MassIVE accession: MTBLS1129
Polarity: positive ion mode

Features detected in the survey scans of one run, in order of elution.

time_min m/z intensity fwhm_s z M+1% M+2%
1.47 293.073 4.6e3 8 - - -
1.47 258.130 4.1e3 17 - - -
1.47 306.080 9.0e3 7 - - -
1.47 284.099 6.3e3 6 - - -
1.47 388.041 4.5e3 7 - - -
1.48 159.027 1.5e4 9 - - -
1.48 574.161 7.6e3 5 1 23 -
1.48 237.989 5.9e3 7 - - -
1.48 337.063 4.0e3 4 - - -
1.48 216.017 3.0e3 4 - - -
1.48 119.034 1.0e4 6 - - -
1.48 482.998 8.2e3 6 1 19 -
1.48 193.003 8.0e3 7 - - -
1.48 621.119 7.6e3 4 1 31 9
1.48 370.027 5.7e3 7 - - -
1.48 369.012 4.4e3 6 - - -
1.48 413.086 3.8e3 3 - - -
1.48 222.040 3.6e3 3 - - -
1.48 499.987 2.7e3 7 - - -
1.48 234.028 2.5e3 5 - - -
1.49 412.076 1.6e4 7 - - -
1.49 308.046 1.1e4 9 - - -
1.49 269.086 9.3e3 7 - - -
1.49 229.155 7.5e3 5 - - -
1.49 154.020 6.1e3 6 2 14 -
1.49 205.020 4.4e3 7 1 24 24
1.49 396.098 4.1e3 7 1 31 22
1.49 422.100 3.3e3 4 2 36 -
1.49 371.050 1.4e4 7 - - -
1.49 429.067 1.1e4 7 - - -
1.49 638.109 6.4e3 4 - - -
1.49 337.060 4.3e3 5 1 29 -
1.49 183.539 2.5e3 7 - - -
1.52 88.954 2.0e4 1 - - -
1.52 198.940 1.2e4 1 - - -
1.52 318.879 1.1e4 3 - - -
1.52 194.153 9.6e3 81 - - -
1.52 77.038 8.8e3 1 - - -
1.52 188.919 8.4e3 2 - - -
1.52 280.126 8.2e3 1 - - -
1.52 88.023 8.1e3 23 - - -
1.52 100.112 6.9e3 1 - - -
1.52 350.834 6.8e3 2 - - -
1.52 151.035 5.1e3 53 - - -
1.52 368.846 5.1e3 2 - - -
1.52 467.022 4.4e3 7 - - -
1.52 458.859 3.6e3 3 - - -
1.52 361.869 2.7e3 1 - - -
1.53 239.966 3.4e3 5 - - -
1.55 216.083 2.6e3 3 - - -
1.58 271.916 2.6e3 3 - - -
1.59 216.089 2.5e3 3 - - -
1.60 275.984 2.9e3 7 - - -
1.61 241.995 2.6e3 5 - - -
1.63 263.928 2.7e3 11 - - -
1.64 298.039 4.8e3 7 - - -
1.64 218.974 2.7e3 13 - - -
1.65 275.987 2.7e3 3 - - -
1.66 325.915 3.0e3 12 - - -
1.67 289.926 6.2e3 53 - - -
1.67 357.077 3.5e3 41 - - -
1.67 173.078 7.9e3 4 - - -
1.67 195.958 4.8e3 2 - - -
1.68 239.966 3.8e3 7 - - -
1.68 241.995 2.7e3 7 - - -
1.69 218.151 9.0e3 22 - - -
1.69 185.558 3.8e3 52 - - -
1.69 271.913 2.5e3 3 - - -
1.70 236.070 2.2e4 19 - - -
1.70 306.059 6.6e3 5 - - -
1.70 145.000 4.9e3 53 - - -
1.70 216.083 2.7e3 9 - - -
1.71 290.086 1.0e4 5 - - -
1.71 338.948 3.7e3 49 1 27 -
1.71 357.081 3.3e3 4 - - -
1.71 239.962 3.7e3 3 - - -
1.72 220.023 1.6e4 23 - - -
1.72 257.975 1.4e4 21 1 18 16
1.72 291.964 3.7e3 44 - - -
1.73 187.055 1.4e4 52 - - -
1.73 290.944 1.3e4 42 - - -
1.73 108.536 5.1e3 49 - - -
1.73 195.961 4.9e3 14 - - -
1.73 172.999 3.9e3 9 - - -
1.73 130.016 3.8e3 67 - - -
1.73 308.954 3.5e3 20 - - -
1.73 190.003 2.5e3 52 - - -
1.74 118.121 1.0e4 50 - - -
1.74 275.984 3.0e3 3 - - -
1.74 160.986 1.7e4 53 - - -
1.74 325.915 2.9e3 7 - - -
1.74 263.928 2.9e3 13 - - -
1.75 357.076 3.2e3 11 - - -
1.75 162.006 5.8e3 53 - - -
1.75 274.965 5.2e3 19 - - -
1.76 147.989 3.2e3 53 - - -
1.76 188.057 2.7e3 52 - - -
1.76 255.000 4.5e3 3 - - -
1.76 204.045 3.9e3 32 - - -
1.77 293.071 4.5e3 3 - - -
1.77 239.966 4.0e3 3 - - -
1.78 134.116 2.1e4 6 1 7 -
1.78 254.997 4.4e3 6 - - -
1.78 262.163 3.2e3 4 1 17 -
1.78 159.027 1.3e4 4 - - -
1.78 527.159 8.9e3 2 1 21 6
1.78 220.999 4.0e3 4 - - -
1.79 250.077 4.4e3 4 - - -
1.79 389.200 3.0e3 3 1 20 -
1.79 920.272 5.0e3 3 2 78 -
1.79 258.130 4.6e3 12 1 13 -
1.79 241.995 2.6e3 2 - - -
1.80 453.122 1.3e4 3 1 17 4
1.80 431.140 6.0e3 3 1 20 -
1.80 515.090 2.5e3 3 - - -
1.80 79.018 1.3e4 52 - - -
1.80 439.177 5.6e3 3 1 22 -
1.80 271.913 2.6e3 3 - - -
1.81 362.084 4.1e3 1 - - -
1.82 290.944 1.1e4 7 - - -
1.82 469.098 2.7e3 3 - - -
1.82 216.086 2.6e3 3 - - -
1.83 297.105 6.7e3 3 - - -
1.83 298.039 4.6e3 6 - - -
1.83 194.156 4.2e3 3 - - -
1.83 236.986 2.9e3 8 - - -
1.83 246.202 2.8e3 3 - - -
1.83 167.011 9.0e3 23 - - -
1.83 291.964 3.0e3 6 - - -
1.84 192.063 8.3e3 3 - - -
1.84 209.091 5.0e3 2 - - -
1.84 146.058 4.5e3 2 - - -
1.85 603.259 8.7e3 2 1 27 -
1.85 321.107 7.4e3 2 2 30 -
1.85 239.966 5.0e3 7 - - -
1.86 275.984 2.5e3 3 - - -
1.87 668.028 6.0e3 2 - - -
1.87 334.517 4.4e3 2 - - -
1.87 338.046 3.1e3 2 - - -
1.87 630.084 1.3e4 2 1 19 8
1.87 346.033 1.1e4 2 2 26 -
1.87 327.060 1.1e4 2 2 24 -
1.87 136.061 1.0e4 3 - - -
1.87 355.036 9.2e3 2 2 25 -
1.87 542.067 9.1e3 2 1 16 -
1.87 653.112 7.6e3 2 - - -
1.87 112.050 7.2e3 2 - - -
1.87 177.957 3.8e3 2 - - -
1.88 152.056 1.3e4 3 - - -
1.88 354.025 4.2e3 2 - - -
1.88 124.086 2.7e3 18 - - -
1.88 153.039 5.6e3 2 - - -
1.88 669.104 4.0e3 2 - - -
1.88 406.697 3.6e3 2 2 45 -
1.88 247.167 3.3e3 3 - - -
1.88 252.107 3.1e3 4 - - -
1.88 307.064 2.7e3 2 - - -
1.89 479.579 6.9e3 2 2 40 -
1.89 498.554 5.0e3 2 2 38 -
1.90 310.176 1.4e4 7 - - -
1.90 254.161 3.4e3 2 - - -
1.90 428.284 2.9e3 3 - - -
1.90 263.071 1.0e4 3 - - -
1.90 245.061 6.2e3 3 1 13 -
1.90 377.051 3.3e3 3 1 26 -
1.90 294.144 3.1e3 2 - - -
1.91 102.046 2.1e4 2 - - -
1.91 572.137 1.9e4 2 - - -
1.91 267.029 1.7e4 3 - - -
1.91 91.054 1.6e4 2 1 9 -
1.91 333.990 1.5e4 3 1 11 -
1.91 119.071 1.5e4 2 - - -
1.91 204.033 1.3e4 2 1 7 -
1.91 131.049 1.3e4 2 - - -
1.91 302.000 1.1e4 3 - - -
1.91 93.069 1.0e4 2 1 9 -
1.91 234.059 1.0e4 2 1 20 -
1.91 453.064 9.8e3 2 1 21 -
1.91 77.038 8.6e3 2 - - -
1.91 188.065 8.5e3 3 - - -
1.91 391.094 7.6e3 2 - - -
1.91 534.191 7.0e3 2 1 29 -
1.91 388.084 5.9e3 2 2 37 -
1.91 286.574 5.9e3 2 - - -
1.91 272.021 5.4e3 3 - - -
1.91 117.057 5.3e3 2 - - -
1.91 352.000 4.8e3 3 - - -
1.91 233.552 4.7e3 2 - - -
1.91 467.079 4.0e3 2 - - -
1.91 266.010 3.4e3 2 - - -
1.91 210.051 3.3e3 3 - - -
1.91 393.029 3.0e3 3 - - -
1.91 564.152 3.0e3 2 2 69 -
1.91 654.097 2.9e3 2 1 28 -
1.91 336.025 2.7e3 2 - - -
1.91 107.048 2.7e3 3 - - -
1.91 222.043 2.6e3 3 - - -
1.91 380.096 2.6e3 2 2 59 -
1.91 518.215 2.5e3 2 1 46 -
1.91 339.066 4.0e3 4 - - -
1.91 385.083 3.3e3 2 - - -
1.91 174.015 3.1e3 2 2 18 -
1.92 550.119 5.4e3 2 1 20 -
1.92 281.113 4.4e3 2 - - -
1.92 439.596 4.0e3 2 - - -
1.92 294.536 2.6e3 2 - - -
1.93 573.142 8.0e3 3 1 17 -
1.93 589.139 4.9e3 1 - - -
1.93 306.050 7.9e3 2 2 21 -
1.93 462.101 5.0e3 2 - - -
1.94 336.069 1.5e4 2 - - -
1.94 617.205 3.2e3 1 - - -
1.94 440.090 3.7e3 3 2 34 -
1.94 244.165 2.9e3 2 - - -
1.95 440.965 3.1e3 2 - - -
1.95 587.620 2.5e3 2 3 82 -
1.96 587.265 4.5e3 2 - - -
1.96 401.213 4.0e3 3 - - -
1.96 459.600 2.7e3 1 2 38 -
1.96 240.102 1.7e4 2 1 19 -
1.96 499.116 1.0e4 2 1 18 9
1.96 262.083 6.7e3 2 - - -
1.96 480.257 4.0e3 2 1 21 -
1.96 313.110 3.1e3 2 2 31 -
1.96 255.000 2.5e3 4 - - -
1.97 255.945 1.2e4 2 - - -
1.97 134.117 8.0e3 116 - - -
1.97 412.247 3.5e3 2 - - -
1.97 263.596 1.9e4 2 2 29 -
1.97 574.125 3.9e3 2 - - -
1.97 526.183 3.5e3 2 - - -
1.97 510.215 3.0e3 2 - - -
1.97 255.605 2.5e3 3 - - -
1.98 282.569 3.2e3 3 3 66 -
1.98 328.139 2.9e3 3 - - -
1.98 305.086 1.2e4 2 1 12 -
1.98 328.693 4.3e3 2 2 44 -
1.98 147.989 2.6e3 67 - - -
1.99 265.080 1.4e4 2 - - -
1.99 239.966 5.4e3 4 - - -
1.99 376.171 2.7e3 4 - - -
2.00 230.889 2.8e3 6 - - -
2.00 218.974 2.8e3 5 - - -
2.00 308.954 2.6e3 24 - - -
2.01 272.933 6.2e3 5 - - -
2.01 386.192 4.6e3 2 3 63 -
2.01 298.042 4.2e3 12 - - -
2.01 294.140 2.5e3 3 - - -
2.01 364.872 7.4e3 2 - - -
2.01 433.167 6.8e3 2 1 21 -
2.01 338.173 2.5e3 2 - - -
2.02 88.953 1.7e4 1 - - -
2.02 318.879 8.8e3 1 - - -
2.02 350.834 6.7e3 1 - - -
2.02 88.023 5.7e3 10 - - -
2.02 100.113 5.3e3 2 - - -
2.02 77.039 5.1e3 1 - - -
2.02 368.846 4.6e3 2 - - -
2.02 458.861 4.2e3 2 - - -
2.02 297.924 4.1e3 2 - - -
2.02 86.097 2.9e3 2 - - -
2.03 255.945 1.6e4 2 - - -
2.04 274.968 4.2e3 2 - - -
2.04 326.143 4.9e3 2 - - -
2.04 389.238 3.2e3 2 - - -
2.04 386.683 2.8e3 2 - - -
2.05 390.184 4.7e3 2 - - -
2.06 247.128 2.1e4 2 1 9 -
2.06 255.595 5.9e3 2 - - -
2.06 201.123 5.4e3 3 1 13 -
2.06 273.058 5.1e3 2 - - -
2.06 137.044 4.0e3 2 - - -
2.06 280.116 3.7e3 2 1 17 -
2.06 229.118 3.0e3 2 - - -
2.06 411.194 3.0e3 2 - - -
2.06 282.903 2.9e3 3 - - -
2.07 276.181 5.4e3 3 - - -
2.07 236.992 2.7e3 4 - - -
2.08 295.127 1.4e4 2 1 15 -
2.08 386.555 3.0e3 2 3 62 -
2.08 318.165 2.6e3 6 2 31 -
2.09 271.913 3.3e3 6 - - -
2.09 417.245 2.7e3 3 - - -
2.10 182.985 2.7e3 90 - - -
2.10 257.979 1.1e4 2 - - -
2.10 544.262 3.3e3 2 1 34 -
2.10 302.198 2.7e3 2 - - -
2.11 236.073 5.2e3 7 - - -
2.11 383.028 2.6e3 2 - - -
2.11 220.117 1.8e4 2 - - -
2.11 439.183 4.3e3 3 - - -
2.12 242.097 6.1e3 2 - - -
2.12 258.130 3.2e3 25 - - -
2.12 366.698 4.2e3 2 2 43 -
2.13 367.703 3.5e3 2 2 33 -
2.13 281.147 2.5e3 3 - - -
2.14 252.071 1.3e4 2 - - -
2.14 220.023 6.2e3 36 - - -
2.14 310.176 4.9e3 3 1 20 -
2.14 218.974 2.7e3 24 - - -
2.14 489.932 2.7e3 3 3 76 -
2.15 233.149 3.3e3 2 - - -
2.15 424.196 2.5e3 2 - - -
2.16 247.128 1.9e4 2 - - -
2.16 201.123 4.2e3 3 - - -
2.16 229.118 3.3e3 1 - - -
2.17 223.105 7.5e3 2 - - -
2.17 360.211 2.5e3 2 - - -
2.17 255.942 1.6e4 4 - - -
2.17 185.022 1.3e4 83 - - -
2.17 453.195 4.1e3 2 - - -
2.17 271.916 3.4e3 5 - - -
2.17 423.226 3.1e3 2 - - -
2.19 243.130 5.1e3 2 - - -
2.19 236.070 5.1e3 5 - - -
2.19 370.231 2.9e3 3 2 35 -
2.19 612.819 1.3e4 2 2 64 -
2.19 421.531 7.6e3 2 3 74 -
2.19 302.412 7.3e3 2 - - -
2.19 490.785 6.0e3 2 2 49 -
2.19 361.170 5.6e3 3 - - -
2.19 306.916 4.6e3 2 2 25 -
2.19 631.792 3.5e3 2 2 71 -
2.19 359.192 3.2e3 2 2 35 -
2.19 316.403 3.0e3 2 - - -
2.20 207.110 1.9e4 2 1 10 -
2.20 302.662 4.9e3 2 - - -
2.20 307.164 3.5e3 2 - - -
2.20 434.180 2.9e3 2 3 66 -
2.20 201.042 4.4e3 2 - - -
2.21 217.107 2.7e3 4 - - -
2.21 236.989 2.7e3 4 - - -
2.21 446.165 2.7e3 2 - - -
2.21 405.707 2.5e3 2 - - -
2.22 298.039 3.7e3 2 - - -
2.22 520.739 2.7e3 2 2 59 -
2.22 432.701 2.6e3 3 2 40 -
2.22 403.555 4.4e3 2 - - -
2.22 334.159 3.1e3 3 - - -
2.22 520.988 2.9e3 2 2 32 -
2.22 230.890 2.8e3 47 - - -
2.22 389.143 2.7e3 2 - - -
2.22 254.135 2.5e3 3 - - -
2.23 255.945 1.7e4 11 - - -
2.23 417.244 1.2e4 2 1 20 5
2.23 195.961 2.7e3 9 - - -
2.24 118.122 7.2e3 22 - - -
2.24 202.013 6.6e3 115 - - -
2.24 365.211 2.7e3 2 2 52 -
2.24 485.359 1.8e4 2 1 22 -
2.24 302.195 1.6e4 1 1 15 -
2.24 243.181 7.7e3 3 2 29 -
2.24 70.012 5.5e3 114 - - -
2.26 243.184 5.4e3 3 - - -
2.26 144.999 3.2e3 5 - - -
2.27 257.975 1.1e4 26 - - -
2.27 236.070 4.6e3 4 - - -
2.27 391.228 4.2e3 2 3 50 -
2.28 229.152 9.9e3 3 - - -
2.28 457.737 2.5e3 2 2 58 -
2.28 282.907 3.3e3 9 - - -
2.29 239.966 7.3e3 17 - - -
2.29 255.945 1.8e4 6 - - -
2.29 463.234 3.4e3 3 3 73 -
2.30 142.976 1.5e4 24 - - -
2.30 460.275 5.7e3 2 1 23 -
2.30 241.995 2.8e3 11 - - -
2.30 360.019 1.2e4 2 1 14 41
2.30 201.110 3.8e3 2 - - -
2.30 353.218 3.3e3 4 - - -
2.31 320.078 1.3e4 2 1 13 -
2.31 239.969 7.1e3 2 - - -
2.31 400.464 6.4e3 2 2 42 -
2.31 400.716 4.7e3 3 2 29 -
2.31 571.057 3.5e3 2 2 43 -
2.31 503.748 3.4e3 2 - - -
2.31 533.614 3.3e3 2 3 76 -
2.31 477.253 3.0e3 2 3 69 -
2.31 570.807 3.0e3 2 2 100 -
2.31 494.258 1.6e4 2 - - -
2.31 494.009 1.4e4 2 2 64 -
2.31 375.186 1.2e4 3 1 16 -
2.31 395.409 7.7e3 2 - - -
2.31 395.607 7.6e3 2 - - -
2.31 658.340 5.2e3 3 3 102 -
2.31 230.138 4.6e3 2 - - -
2.31 395.809 4.5e3 2 - - -
2.31 330.199 4.5e3 3 - - -
2.31 494.758 3.5e3 3 - - -
2.31 503.494 3.2e3 2 2 74 -
2.31 503.742 3.2e3 3 - - -
2.32 524.955 3.1e3 2 3 88 -
2.32 551.562 3.0e3 2 - - -
2.32 394.222 3.0e3 1 - - -
2.32 393.971 2.9e3 2 2 56 -
2.32 334.138 3.8e3 2 - - -
2.33 236.073 3.8e3 6 - - -
2.33 229.155 1.4e4 3 - - -
2.33 346.221 9.5e3 2 1 18 -
2.33 276.181 3.9e3 2 - - -
